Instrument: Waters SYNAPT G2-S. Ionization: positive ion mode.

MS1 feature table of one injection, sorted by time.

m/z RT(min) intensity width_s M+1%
696.648 23.06 7.6e2 129 -
669.621 23.06 7.2e2 98 -
813.591 23.06 6.9e2 70 -
345.165 23.06 6.8e2 94 -
335.128 23.06 6.0e2 29 -
329.194 23.06 6.0e2 44 -
430.244 23.06 5.9e2 41 -
838.604 23.06 5.5e2 49 -
250.191 23.06 5.4e2 41 -
415.279 23.06 4.5e2 37 -
782.147 23.12 1.5e3 112 -
380.292 23.12 8.1e2 83 -
733.539 23.12 6.7e2 74 -
252.206 23.12 5.6e2 74 -
693.174 23.12 5.5e2 34 -
803.666 23.12 5.1e2 66 -
238.179 23.12 5.1e2 29 -
102.969 23.12 4.7e2 37 -
233.163 23.12 4.3e2 29 -
270.316 23.12 4.1e2 78 -
441.293 23.12 4.1e2 32 -
841.662 23.20 1.9e3 41 59
832.666 23.20 8.1e2 79 53
759.564 23.20 6.5e2 32 -
747.543 23.20 5.4e2 61 -
753.234 23.20 5.2e2 46 -
600.469 23.20 4.1e2 42 -
748.542 23.26 6.3e2 71 -
188.128 23.26 4.1e2 54 -
693.450 23.34 7.4e2 61 -
608.383 23.34 7.4e2 148 -
224.128 23.34 6.9e2 144 -
211.181 23.34 6.1e2 103 -
761.572 23.34 4.9e2 75 -
379.135 23.34 4.4e2 46 -
794.722 23.34 4.0e2 37 -
814.621 23.40 8.7e2 98 -
170.137 23.40 7.5e2 49 -
343.297 23.40 6.7e2 32 -
621.361 23.40 5.2e2 58 -
748.560 23.40 5.0e2 37 -
325.327 23.40 4.8e2 17 -
104.107 23.40 4.3e2 66 -
322.713 23.40 4.2e2 32 -
630.315 23.40 3.4e2 54 -
831.692 23.48 1.5e3 66 -
278.953 23.48 9.0e2 115 -
283.266 23.48 7.6e2 75 -
788.624 23.48 5.2e2 32 -
110.072 23.48 4.9e2 58 -
435.251 23.48 4.7e2 46 -
750.551 23.48 4.6e2 66 -
808.737 23.48 3.6e2 32 -
220.168 23.48 3.4e2 25 -
585.291 23.54 1.3e3 41 -
776.575 23.54 6.0e2 87 -
417.033 23.54 5.9e2 173 -
476.307 23.54 5.4e2 136 -
785.577 23.54 4.3e2 20 -
403.360 23.54 4.1e2 102 -
537.171 23.60 8.1e2 58 -
817.644 23.60 7.7e2 37 -
561.375 23.60 7.3e2 144 -
805.419 23.60 6.3e2 231 -
266.195 23.60 5.9e2 124 -
503.302 23.60 5.2e2 29 -
711.207 23.60 4.3e2 41 -
570.594 23.60 4.0e2 41 -
423.163 23.60 3.7e2 32 -
787.612 23.68 1.3e3 122 -
335.123 23.68 8.2e2 103 -
839.608 23.68 6.0e2 51 -
692.490 23.68 5.5e2 29 -
503.328 23.68 5.5e2 46 -
207.186 23.68 5.0e2 132 -
274.170 23.68 4.6e2 37 -
162.900 23.68 3.7e2 54 -
841.671 23.74 1.7e3 37 -
439.198 23.74 1.2e3 37 -
787.625 23.74 1.1e3 49 -
786.588 23.74 6.5e2 41 -
234.185 23.74 5.6e2 24 -
709.125 23.74 5.5e2 177 -
831.633 23.74 5.4e2 41 -
195.122 23.74 5.2e2 58 -
162.091 23.74 4.8e2 41 -
260.761 23.74 4.7e2 71 -
473.324 23.74 4.4e2 58 -
438.316 23.74 4.4e2 58 -
632.111 23.74 3.2e2 41 -
509.359 23.82 9.5e2 119 -
813.606 23.82 8.4e2 37 -
577.374 23.82 7.0e2 90 -
335.340 23.82 6.0e2 66 -
308.218 23.82 4.7e2 66 -
761.389 23.88 9.0e2 108 -
495.268 23.88 6.7e2 37 -
720.509 23.88 5.1e2 65 -
840.656 23.88 4.9e2 58 -
802.638 23.96 9.2e2 103 -
705.498 23.96 6.9e2 37 -
832.697 23.96 6.6e2 37 -
749.516 23.96 6.3e2 29 -
523.601 23.96 5.7e2 49 -
116.892 23.96 5.2e2 119 -
365.135 23.96 4.7e2 37 -
228.102 23.96 4.0e2 16 -
813.627 24.02 1.3e3 54 -
811.590 24.02 8.4e2 144 73
837.613 24.02 7.8e2 20 -
788.597 24.02 7.0e2 49 76
283.176 24.02 5.8e2 24 -
633.108 24.02 4.4e2 44 -
356.683 24.02 4.0e2 41 -
668.609 24.08 9.1e2 29 -
723.501 24.08 8.2e2 66 -
745.552 24.08 7.4e2 29 -
367.155 24.08 7.1e2 210 -
301.116 24.08 4.5e2 49 -
848.765 24.08 4.1e2 46 -
836.251 24.16 1.1e3 25 -
171.150 24.16 7.3e2 34 -
774.595 24.16 6.1e2 53 -
247.095 24.16 4.2e2 29 -
810.747 24.16 4.0e2 29 -
701.419 24.22 1.5e3 49 -
732.541 24.22 6.7e2 144 -
719.519 24.22 6.5e2 17 -
746.550 24.22 6.2e2 70 -
466.348 24.22 5.9e2 75 -
452.606 24.22 3.9e2 51 -
270.315 24.30 5.8e2 44 -
299.160 24.30 5.2e2 61 -
805.654 24.30 5.0e2 37 -
841.656 24.36 1.7e3 58 -
437.206 24.36 7.9e2 136 -
369.427 24.36 7.1e2 235 -
751.567 24.36 6.1e2 29 -
415.279 24.36 5.9e2 51 -
523.471 24.36 5.3e2 44 -
213.241 24.36 4.9e2 49 -
734.533 24.44 6.7e2 115 -
693.179 24.44 4.7e2 49 -
250.093 24.44 3.9e2 53 -
591.388 24.50 7.6e2 25 -
831.630 24.50 6.5e2 37 -
761.606 24.50 6.3e2 37 -
227.201 24.50 4.9e2 63 -
538.156 24.56 1.0e3 63 -
803.637 24.56 8.5e2 63 -
564.357 24.56 7.9e2 115 -
439.174 24.56 5.8e2 61 -
239.149 24.56 4.4e2 46 -
571.269 24.56 4.3e2 34 -
731.122 24.64 9.9e2 44 -
353.218 24.64 5.3e2 95 -
838.233 24.64 3.8e2 16 -
